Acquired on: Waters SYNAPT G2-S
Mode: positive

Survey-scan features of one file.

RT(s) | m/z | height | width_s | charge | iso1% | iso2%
112 | 186.022 | 1.8e4 | 17 | - | - | -
113 | 348.070 | 6.0e4 | 9 | 1 | 11 | 2
113 | 203.081 | 2.9e4 | 9 | 1 | 13 | -
113 | 250.038 | 2.9e4 | 18 | 1 | 9 | 5
113 | 221.092 | 1.6e4 | 10 | 1 | 13 | -
113 | 370.052 | 1.0e4 | 9 | 1 | 12 | -
113 | 175.087 | 9.1e3 | 10 | 1 | 16 | -
118 | 152.057 | 2.0e4 | 10 | 1 | 8 | -
119 | 261.144 | 2.3e4 | 9 | 1 | 14 | -
120 | 254.161 | 1.3e5 | 11 | 1 | 11 | 1
120 | 137.046 | 9.2e3 | 11 | 1 | 7 | -
125 | 320.171 | 1.3e4 | 8 | 1 | 16 | 3
144 | 247.129 | 9.2e3 | 20 | 1 | 13 | -
157 | 251.150 | 1.6e4 | 10 | 1 | 13 | -
159 | 152.057 | 1.3e4 | 15 | 1 | 7 | -
160 | 386.047 | 8.6e3 | 14 | - | - | -
167 | 160.076 | 5.5e4 | 12 | 1 | 10 | -
167 | 144.081 | 5.2e4 | 14 | 1 | 10 | -
168 | 254.161 | 1.9e5 | 13 | 1 | 11 | 1
168 | 195.113 | 1.3e4 | 14 | 1 | 12 | -
176 | 120.081 | 7.8e5 | 13 | 1 | 7 | -
176 | 166.086 | 8.0e4 | 17 | 1 | 8 | 1
177 | 103.054 | 3.6e4 | 13 | 1 | 9 | -
190 | 279.094 | 1.8e4 | 58 | 1 | 16 | 4
197 | 164.921 | 1.3e4 | 200 | - | - | -
205 | 284.870 | 8.6e3 | 116 | - | - | -
230 | 310.128 | 3.4e4 | 24 | - | - | -
230 | 169.097 | 1.2e4 | 14 | 1 | 12 | -
248 | 295.129 | 4.3e4 | 9 | 1 | 14 | 2
248 | 317.111 | 9.7e3 | 9 | 1 | 19 | -
257 | 311.124 | 3.1e4 | 8 | 1 | 15 | 3
258 | 247.129 | 2.7e4 | 7 | 1 | 12 | -
258 | 269.111 | 2.2e4 | 8 | 1 | 11 | -
258 | 201.123 | 1.0e4 | 14 | 1 | 12 | -
264 | 243.134 | 4.2e4 | 8 | 1 | 12 | -
264 | 283.126 | 1.7e4 | 8 | 1 | 10 | -
264 | 197.128 | 8.7e3 | 8 | 1 | 12 | -
278 | 373.244 | 6.6e4 | 7 | 1 | 16 | 2
292 | 249.084 | 3.1e4 | 14 | - | - | -
292 | 227.103 | 1.7e4 | 6 | 1 | 12 | -
298 | 383.203 | 1.8e4 | 12 | 1 | 22 | 4
299 | 242.100 | 2.7e4 | 8 | 1 | 10 | 2
299 | 220.118 | 2.6e4 | 7 | 1 | 9 | -
301 | 229.155 | 1.2e4 | 11 | 1 | 14 | -
307 | 231.170 | 9.8e3 | 8 | 1 | 16 | -
307 | 379.158 | 8.5e3 | 7 | 1 | 17 | -
316 | 276.170 | 1.8e4 | 6 | 1 | 17 | -
317 | 242.186 | 4.1e4 | 7 | 1 | 13 | 1
328 | 279.134 | 2.3e4 | 10 | 1 | 14 | -
329 | 188.071 | 3.5e6 | 11 | 1 | 11 | 1
329 | 146.060 | 7.7e5 | 11 | 1 | 8 | -
329 | 144.081 | 2.9e5 | 9 | 1 | 9 | -
329 | 118.065 | 1.4e5 | 9 | 1 | 7 | -
329 | 170.060 | 1.3e5 | 8 | 1 | 10 | 1
329 | 143.073 | 5.2e4 | 9 | - | - | -
329 | 142.065 | 3.3e4 | 11 | - | - | -
329 | 117.057 | 1.1e4 | 11 | - | - | -
330 | 159.092 | 7.8e4 | 11 | - | - | -
330 | 132.081 | 3.6e4 | 9 | 1 | 9 | -
330 | 205.097 | 2.6e4 | 14 | - | - | -
330 | 160.076 | 2.0e4 | 11 | 1 | 12 | -
330 | 130.065 | 1.1e4 | 11 | - | - | -
330 | 115.054 | 1.0e4 | 11 | - | - | -
330 | 545.101 | 9.4e3 | 11 | 1 | 27 | 8
331 | 227.079 | 6.0e4 | 38 | 1 | 12 | 1
335 | 371.228 | 7.3e4 | 6 | 1 | 16 | 3
343 | 561.250 | 1.6e4 | 7 | 1 | 25 | -
343 | 583.232 | 9.0e3 | 7 | 1 | 27 | 8
343 | 164.920 | 8.7e3 | 40 | - | - | -
350 | 433.192 | 9.7e3 | 18 | - | - | -
351 | 380.192 | 1.3e4 | 6 | 1 | 19 | 9
355 | 281.113 | 1.6e4 | 6 | 1 | 14 | -
355 | 303.095 | 9.0e3 | 6 | 1 | 19 | -
357 | 385.218 | 1.6e4 | 5 | 1 | 18 | -
359 | 270.192 | 1.7e5 | 9 | 1 | 12 | 1
360 | 285.134 | 4.7e4 | 5 | 1 | 16 | -
361 | 399.234 | 6.6e4 | 5 | 1 | 18 | 3
361 | 818.358 | 2.0e4 | 6 | 1 | 42 | -
362 | 304.176 | 8.3e4 | 5 | 1 | 14 | -
362 | 160.043 | 1.2e4 | 9 | 1 | 7 | -
364 | 458.689 | 7.4e4 | 6 | 2 | 47 | -
364 | 295.165 | 2.6e4 | 8 | 1 | 17 | -
364 | 379.170 | 1.6e4 | 6 | 2 | 37 | -
364 | 467.694 | 1.3e4 | 6 | 2 | 58 | -
364 | 380.152 | 1.3e4 | 6 | 2 | 40 | -
364 | 312.132 | 1.1e4 | 6 | 3 | 50 | -
364 | 250.116 | 1.0e4 | 9 | - | - | -
364 | 438.209 | 1.0e4 | 6 | 1 | 29 | 13
364 | 916.371 | 9.5e3 | 5 | 1 | 44 | -
364 | 322.137 | 9.1e3 | 7 | 1 | 16 | -
364 | 176.092 | 8.7e3 | 5 | - | - | -
365 | 277.118 | 2.0e4 | 6 | 1 | 15 | -
366 | 372.116 | 9.5e3 | 6 | 1 | 20 | -
366 | 378.127 | 9.3e3 | 6 | - | - | -
370 | 251.100 | 3.5e4 | 8 | 1 | 10 | -
370 | 229.118 | 1.2e4 | 8 | 1 | 10 | -
370 | 508.201 | 9.5e3 | 7 | 1 | 27 | -
370 | 183.113 | 8.7e3 | 6 | 1 | 11 | -
372 | 393.174 | 1.5e4 | 9 | 1 | 26 | -
374 | 283.072 | 8.8e3 | 5 | - | - | -
375 | 338.170 | 1.1e4 | 6 | 1 | 21 | -
375 | 281.113 | 1.0e4 | 5 | - | - | -
376 | 229.154 | 7.1e4 | 25 | 1 | 12 | -
376 | 251.136 | 1.6e4 | 10 | 1 | 15 | -
376 | 318.166 | 1.3e4 | 6 | 1 | 20 | -
376 | 340.148 | 1.2e4 | 6 | - | - | -
376 | 358.197 | 9.7e3 | 8 | - | - | -
377 | 116.071 | 1.5e4 | 27 | 1 | 6 | -
377 | 231.170 | 1.4e4 | 5 | 1 | 13 | -
378 | 379.159 | 1.5e4 | 6 | - | - | -
378 | 514.261 | 1.0e4 | 6 | 1 | 27 | -
379 | 315.095 | 1.1e4 | 5 | - | - | -
380 | 293.113 | 1.3e4 | 5 | - | - | -
380 | 261.144 | 1.1e4 | 5 | - | - | -
380 | 552.287 | 8.7e3 | 12 | 2 | 53 | -
381 | 421.166 | 1.8e4 | 11 | 2 | 42 | -
381 | 680.257 | 1.2e4 | 9 | 1 | 34 | -
381 | 284.101 | 1.1e4 | 17 | - | - | -
381 | 432.157 | 1.1e4 | 11 | 2 | 40 | -
381 | 329.641 | 8.9e3 | 8 | 2 | 36 | -
382 | 819.344 | 4.2e6 | 6 | 1 | 39 | 14
382 | 658.275 | 8.7e5 | 6 | 1 | 31 | -
382 | 410.175 | 7.5e5 | 6 | 2 | 39 | -
382 | 841.325 | 4.4e5 | 6 | 1 | 35 | 11
382 | 160.043 | 4.3e5 | 6 | 1 | 6 | 3
382 | 162.076 | 3.8e5 | 6 | 1 | 6 | -
382 | 660.306 | 3.5e5 | 6 | 1 | 27 | 6
382 | 163.108 | 3.5e5 | 6 | 1 | 5 | 1
382 | 324.176 | 2.6e5 | 6 | 1 | 11 | 2
382 | 496.174 | 2.2e5 | 6 | 1 | 22 | 7
382 | 335.106 | 1.6e5 | 6 | 1 | 16 | -
382 | 499.239 | 8.8e4 | 6 | 1 | 24 | 5
382 | 144.066 | 7.4e4 | 6 | 1 | 6 | -
382 | 337.139 | 7.0e4 | 6 | 1 | 17 | -
382 | 114.037 | 5.5e4 | 6 | - | - | -
382 | 485.244 | 4.1e4 | 6 | 1 | 42 | 9
382 | 176.070 | 3.6e4 | 6 | 1 | 9 | -
382 | 352.133 | 2.8e4 | 6 | 1 | 18 | -
382 | 217.064 | 2.7e4 | 6 | 1 | 9 | -
382 | 145.097 | 2.4e4 | 6 | - | - | -
382 | 289.139 | 1.8e4 | 6 | - | - | -
382 | 540.232 | 1.7e4 | 6 | - | - | -
382 | 330.657 | 1.6e4 | 8 | 2 | 39 | -
382 | 115.039 | 1.5e4 | 6 | - | - | -
382 | 193.097 | 1.5e4 | 8 | 1 | 13 | -
382 | 319.129 | 1.4e4 | 8 | 1 | 22 | -
382 | 307.150 | 1.3e4 | 5 | - | - | -
382 | 857.298 | 1.2e4 | 6 | 1 | 38 | 20
382 | 220.042 | 1.1e4 | 6 | - | - | -
382 | 306.165 | 1.1e4 | 8 | - | - | -
382 | 205.118 | 1.0e4 | 6 | - | - | -
383 | 468.218 | 1.9e4 | 8 | 1 | 26 | -
384 | 491.202 | 5.0e4 | 7 | 2 | 45 | -
384 | 981.396 | 2.9e4 | 6 | 1 | 42 | 18
384 | 450.206 | 1.5e4 | 8 | 1 | 25 | -
384 | 383.197 | 1.4e4 | 6 | 2 | 38 | -
385 | 433.192 | 4.3e4 | 5 | 1 | 23 | -
385 | 391.206 | 9.8e3 | 22 | - | - | -
385 | 418.692 | 8.8e3 | 9 | - | - | -
387 | 259.115 | 3.0e4 | 6 | 1 | 11 | -
387 | 264.132 | 1.9e4 | 9 | - | - | -
387 | 322.175 | 9.9e3 | 6 | 1 | 22 | -
387 | 354.687 | 9.0e3 | 6 | - | - | -
387 | 384.692 | 8.7e3 | 5 | - | - | -
388 | 298.116 | 8.9e3 | 8 | - | - | -
389 | 430.302 | 1.2e4 | 5 | - | - | -
390 | 393.174 | 6.2e4 | 5 | 1 | 17 | -
390 | 547.264 | 3.4e4 | 6 | 1 | 30 | -
390 | 417.244 | 1.1e4 | 5 | - | - | -
391 | 428.250 | 9.7e3 | 6 | - | - | -
392 | 819.343 | 1.2e6 | 5 | 1 | 39 | 13
392 | 410.175 | 3.1e5 | 5 | 2 | 38 | -
392 | 658.275 | 3.0e5 | 5 | 1 | 31 | -
392 | 160.043 | 1.6e5 | 5 | 1 | 6 | -
392 | 162.076 | 1.5e5 | 5 | - | - | -
392 | 660.307 | 1.4e5 | 5 | 1 | 26 | -
392 | 163.108 | 1.3e5 | 5 | 1 | 6 | -
392 | 841.325 | 1.0e5 | 5 | 1 | 34 | 12
392 | 324.176 | 9.7e4 | 5 | 1 | 12 | -
392 | 496.174 | 7.3e4 | 5 | 1 | 22 | 8
392 | 335.106 | 5.0e4 | 5 | 1 | 18 | -
392 | 499.240 | 3.2e4 | 5 | - | - | -
392 | 144.066 | 2.7e4 | 4 | - | - | -
392 | 337.139 | 2.7e4 | 5 | - | - | -
392 | 114.037 | 2.0e4 | 5 | - | - | -
392 | 543.263 | 1.7e4 | 5 | 1 | 32 | -
392 | 485.245 | 1.6e4 | 6 | - | - | -
392 | 486.232 | 1.5e4 | 5 | - | - | -
392 | 540.229 | 1.1e4 | 7 | - | - | -
393 | 261.123 | 3.8e4 | 8 | - | - | -
394 | 283.105 | 1.4e4 | 9 | - | - | -
394 | 504.270 | 1.2e4 | 11 | - | - | -
394 | 459.206 | 1.2e4 | 4 | - | - | -
394 | 519.914 | 9.0e3 | 4 | 3 | 112 | -
395 | 371.228 | 4.2e4 | 11 | 1 | 19 | -
395 | 458.689 | 2.2e4 | 14 | - | - | -
395 | 416.286 | 9.5e3 | 8 | - | - | -
395 | 249.157 | 9.1e3 | 21 | - | - | -
396 | 352.148 | 1.5e4 | 4 | - | - | -
396 | 474.255 | 1.0e4 | 8 | - | - | -
397 | 436.179 | 2.1e4 | 5 | - | - | -
397 | 473.224 | 8.7e3 | 7 | - | - | -
398 | 295.129 | 1.1e5 | 5 | 1 | 14 | -
398 | 245.186 | 2.8e4 | 6 | - | - | -
398 | 166.086 | 2.0e4 | 5 | - | - | -
398 | 655.221 | 1.4e4 | 5 | - | - | -
398 | 460.920 | 1.3e4 | 6 | 3 | 97 | -
398 | 317.111 | 1.1e4 | 4 | - | - | -
398 | 433.227 | 1.0e4 | 7 | - | - | -
399 | 579.311 | 5.0e4 | 6 | 1 | 31 | -
399 | 557.328 | 2.6e4 | 6 | 1 | 29 | -
399 | 718.352 | 1.6e4 | 4 | - | - | -
399 | 740.333 | 1.4e4 | 4 | - | - | -
400 | 316.129 | 1.4e4 | 6 | - | - | -
401 | 197.128 | 1.6e5 | 5 | 1 | 9 | -
401 | 380.192 | 2.9e4 | 8 | 1 | 25 | -
401 | 484.599 | 1.7e4 | 6 | 3 | 86 | -
401 | 513.339 | 1.4e4 | 5 | - | - | -
401 | 202.084 | 1.2e4 | 5 | - | - | -
401 | 548.249 | 1.1e4 | 7 | - | - | -
401 | 535.321 | 1.0e4 | 4 | - | - | -
402 | 121.065 | 1.7e4 | 5 | - | - | -
402 | 320.124 | 1.5e4 | 6 | - | - | -
402 | 508.201 | 1.2e4 | 9 | - | - | -
402 | 180.102 | 1.2e4 | 5 | - | - | -
402 | 459.192 | 1.1e4 | 9 | 2 | 38 | -
402 | 494.699 | 1.0e4 | 5 | - | - | -
403 | 399.234 | 9.5e4 | 9 | 1 | 18 | -
403 | 562.263 | 9.5e3 | 6 | 1 | 37 | -
403 | 442.688 | 9.0e3 | 7 | 2 | 69 | -
404 | 731.336 | 1.2e4 | 8 | 1 | 48 | 23
404 | 358.197 | 1.1e4 | 10 | 1 | 30 | -
404 | 366.164 | 8.9e3 | 13 | - | - | -
405 | 479.259 | 1.8e4 | 6 | - | - | -
405 | 380.143 | 1.5e4 | 7 | - | - | -
405 | 594.280 | 9.8e3 | 8 | - | - | -
405 | 493.236 | 9.3e3 | 6 | - | - | -
405 | 499.240 | 9.1e3 | 12 | 2 | 63 | -
407 | 405.212 | 1.6e4 | 7 | 1 | 25 | -
407 | 470.297 | 1.1e4 | 10 | - | - | -
407 | 443.248 | 9.4e3 | 9 | - | - | -
407 | 265.154 | 9.1e3 | 6 | - | - | -
408 | 552.264 | 1.4e4 | 12 | - | - | -
408 | 452.243 | 9.9e3 | 4 | 2 | 45 | -
408 | 432.174 | 9.1e3 | 7 | - | - | -
409 | 349.125 | 2.5e4 | 4 | 2 | 37 | -
409 | 414.177 | 1.7e4 | 5 | - | - | -
409 | 551.275 | 1.1e4 | 10 | - | - | -
409 | 418.728 | 9.0e3 | 8 | - | - | -
410 | 433.219 | 7.2e4 | 6 | 1 | 22 | 8
410 | 336.153 | 6.8e4 | 6 | 1 | 14 | -
410 | 496.761 | 3.6e4 | 5 | 2 | 63 | -
410 | 449.200 | 2.3e4 | 7 | 1 | 31 | -
410 | 572.242 | 2.0e4 | 6 | 1 | 35 | -
410 | 550.259 | 1.8e4 | 7 | - | - | -
410 | 322.137 | 1.5e4 | 11 | 1 | 14 | -
410 | 427.218 | 1.1e4 | 9 | - | - | -
411 | 561.289 | 1.1e4 | 17 | - | - | -
411 | 421.751 | 8.6e3 | 4 | - | - | -
412 | 394.158 | 2.9e4 | 5 | 1 | 17 | -
412 | 634.389 | 1.8e4 | 4 | - | - | -
412 | 346.197 | 1.6e4 | 12 | 1 | 19 | -
412 | 492.278 | 1.4e4 | 5 | - | - | -
412 | 612.407 | 1.3e4 | 4 | - | - | -
412 | 306.707 | 1.2e4 | 4 | - | - | -
412 | 587.157 | 1.0e4 | 5 | - | - | -
412 | 443.154 | 9.0e3 | 6 | - | - | -
412 | 536.273 | 8.5e3 | 10 | - | - | -
413 | 558.276 | 8.9e4 | 6 | 1 | 27 | 12
413 | 580.258 | 4.2e4 | 7 | - | - | -
413 | 245.186 | 4.2e4 | 5 | 1 | 14 | -
413 | 495.207 | 1.3e4 | 11 | - | - | -
413 | 267.168 | 1.2e4 | 6 | - | - | -
413 | 716.339 | 9.8e3 | 6 | - | - | -
414 | 310.173 | 5.6e4 | 4 | 1 | 14 | -
414 | 467.213 | 2.3e4 | 6 | - | - | -
414 | 530.280 | 1.8e4 | 6 | 1 | 38 | -
415 | 621.287 | 1.3e4 | 5 | 1 | 47 | -
415 | 643.272 | 8.8e3 | 5 | - | - | -
416 | 379.158 | 3.8e4 | 8 | - | - | -
416 | 413.143 | 2.8e4 | 5 | - | - | -
416 | 299.100 | 1.8e4 | 4 | - | - | -
416 | 360.212 | 1.3e4 | 15 | - | - | -
416 | 391.161 | 1.0e4 | 6 | - | - | -
416 | 357.176 | 1.0e4 | 8 | - | - | -
417 | 181.097 | 2.6e4 | 4 | - | - | -
417 | 507.244 | 2.0e4 | 4 | - | - | -
417 | 659.322 | 1.8e4 | 5 | 1 | 53 | -
417 | 169.076 | 1.8e4 | 4 | - | - | -
417 | 477.932 | 1.2e4 | 4 | - | - | -
417 | 412.157 | 9.9e3 | 6 | - | - | -
417 | 553.263 | 9.7e3 | 17 | - | - | -
417 | 773.367 | 9.7e3 | 5 | - | - | -
418 | 475.240 | 9.9e3 | 24 | - | - | -
419 | 259.115 | 1.4e5 | 5 | 1 | 9 | -
419 | 348.152 | 5.3e4 | 6 | 1 | 16 | -
419 | 328.223 | 2.0e4 | 5 | - | - | -
419 | 368.178 | 1.6e4 | 6 | 1 | 26 | -
419 | 116.071 | 1.1e4 | 26 | - | - | -
419 | 680.286 | 1.0e4 | 6 | - | - | -
419 | 283.126 | 9.5e3 | 7 | - | - | -
419 | 187.108 | 8.7e3 | 6 | - | - | -
420 | 427.158 | 6.4e4 | 4 | 1 | 20 | -
420 | 263.139 | 3.7e4 | 21 | 1 | 16 | -
420 | 405.176 | 3.0e4 | 5 | - | - | -
420 | 701.833 | 1.2e4 | 4 | 2 | 95 | -
420 | 447.240 | 1.1e4 | 16 | - | - | -
421 | 393.174 | 7.6e4 | 5 | 1 | 17 | -
421 | 265.116 | 4.8e4 | 5 | - | - | -
421 | 185.128 | 2.8e4 | 4 | - | - | -
421 | 243.134 | 2.6e4 | 5 | - | - | -
421 | 893.459 | 2.3e4 | 4 | 1 | 47 | -
421 | 378.164 | 2.2e4 | 4 | - | - | -
421 | 371.192 | 1.9e4 | 8 | - | - | -
421 | 377.145 | 1.6e4 | 5 | - | - | -
421 | 197.128 | 1.6e4 | 5 | - | - | -
421 | 915.441 | 1.2e4 | 5 | 1 | 44 | -
421 | 245.186 | 1.2e4 | 5 | - | - | -
421 | 532.260 | 9.5e3 | 11 | - | - | -
422 | 411.162 | 5.7e4 | 5 | - | - | -
422 | 491.211 | 5.7e4 | 5 | - | - | -
422 | 469.229 | 3.0e4 | 5 | - | - | -
422 | 352.148 | 2.4e4 | 6 | - | - | -
422 | 322.137 | 1.5e4 | 6 | - | - | -
422 | 759.387 | 1.5e4 | 6 | 1 | 59 | 37
422 | 474.254 | 1.4e4 | 6 | - | - | -
422 | 781.368 | 1.4e4 | 7 | - | - | -
422 | 696.350 | 1.0e4 | 8 | - | - | -
422 | 556.801 | 9.0e3 | 4 | - | - | -
423 | 592.259 | 1.4e4 | 6 | 1 | 44 | -
423 | 566.246 | 1.3e4 | 9 | - | - | -
423 | 570.275 | 9.6e3 | 7 | - | - | -
423 | 392.217 | 9.0e3 | 6 | - | - | -
424 | 610.269 | 2.5e4 | 6 | 1 | 38 | 9
424 | 542.310 | 1.8e4 | 5 | 2 | 58 | -
424 | 488.270 | 1.6e4 | 5 | - | - | -
424 | 216.063 | 1.3e4 | 5 | - | - | -
424 | 510.252 | 1.3e4 | 4 | - | - | -
424 | 704.345 | 9.7e3 | 8 | 1 | 27 | -
424 | 579.311 | 8.5e3 | 9 | - | - | -
425 | 774.351 | 5.0e4 | 6 | 1 | 35 | 9
425 | 796.333 | 1.4e4 | 7 | 1 | 44 | -
425 | 489.256 | 1.4e4 | 7 | - | - | -
425 | 494.258 | 1.1e4 | 7 | - | - | -
425 | 484.313 | 1.0e4 | 5 | - | - | -
425 | 506.283 | 1.0e4 | 7 | - | - | -
425 | 1022.489 | 9.8e3 | 6 | 1 | 60 | -
427 | 380.125 | 4.4e4 | 5 | 1 | 17 | -
427 | 366.163 | 4.2e4 | 6 | 1 | 16 | -
427 | 350.168 | 3.4e4 | 5 | - | - | -
427 | 219.113 | 2.3e4 | 4 | - | - | -
427 | 464.247 | 1.7e4 | 5 | - | - | -
427 | 451.231 | 9.6e3 | 8 | - | - | -
427 | 543.241 | 9.5e3 | 8 | - | - | -
427 | 693.285 | 9.1e3 | 5 | - | - | -
428 | 336.153 | 2.4e4 | 6 | - | - | -
428 | 302.150 | 1.9e4 | 9 | 1 | 21 | -
428 | 285.122 | 1.2e4 | 11 | - | - | -
428 | 382.139 | 1.2e4 | 5 | - | - | -
429 | 265.116 | 2.0e5 | 5 | 1 | 10 | -
429 | 243.134 | 1.3e5 | 5 | 1 | 11 | -
429 | 394.158 | 6.4e4 | 5 | 1 | 16 | -
429 | 132.102 | 2.1e4 | 7 | - | - | -
429 | 541.225 | 1.7e4 | 4 | 1 | 49 | -
429 | 508.240 | 1.5e4 | 7 | - | - | -
429 | 407.227 | 1.4e4 | 11 | 1 | 27 | -
429 | 765.449 | 1.1e4 | 5 | - | - | -
429 | 287.098 | 1.1e4 | 8 | - | - | -
430 | 356.122 | 5.1e4 | 5 | - | - | -
430 | 197.128 | 3.4e4 | 5 | - | - | -
430 | 437.235 | 1.6e4 | 4 | 1 | 31 | -
430 | 544.300 | 1.4e4 | 8 | 2 | 38 | -
430 | 279.170 | 1.3e4 | 6 | - | - | -
430 | 386.132 | 9.8e3 | 4 | - | - | -
431 | 400.148 | 1.5e4 | 10 | - | - | -
431 | 453.231 | 1.1e4 | 16 | 1 | 37 | -
431 | 601.295 | 1.0e4 | 4 | 1 | 33 | 50
432 | 335.106 | 7.4e5 | 4 | 1 | 16 | 5
432 | 459.194 | 7.1e4 | 5 | 1 | 19 | -
432 | 463.216 | 1.6e4 | 5 | - | - | -
432 | 617.312 | 1.5e4 | 11 | - | - | -
432 | 411.162 | 1.0e4 | 4 | - | - | -
433 | 493.227 | 8.9e3 | 10 | 1 | 48 | -
433 | 719.335 | 8.8e3 | 5 | - | - | -
434 | 380.181 | 5.0e4 | 5 | - | - | -
434 | 402.163 | 2.0e4 | 5 | - | - | -
435 | 465.231 | 2.7e4 | 6 | 1 | 25 | -
435 | 268.079 | 1.0e4 | 8 | - | - | -
436 | 342.239 | 1.5e5 | 4 | 1 | 16 | 2
436 | 490.175 | 1.2e5 | 5 | 1 | 23 | -
436 | 364.220 | 3.6e4 | 5 | 1 | 20 | -
436 | 489.260 | 2.2e4 | 6 | - | - | -
436 | 600.227 | 2.1e4 | 6 | 1 | 30 | -
436 | 425.275 | 2.0e4 | 6 | - | - | -
436 | 229.154 | 1.8e4 | 6 | - | - | -
436 | 578.244 | 1.2e4 | 5 | - | - | -
436 | 667.281 | 9.4e3 | 6 | - | - | -
437 | 481.211 | 9.3e4 | 6 | 1 | 24 | 7
437 | 331.139 | 2.9e4 | 5 | 1 | 20 | -
437 | 322.176 | 2.1e4 | 5 | 1 | 19 | -
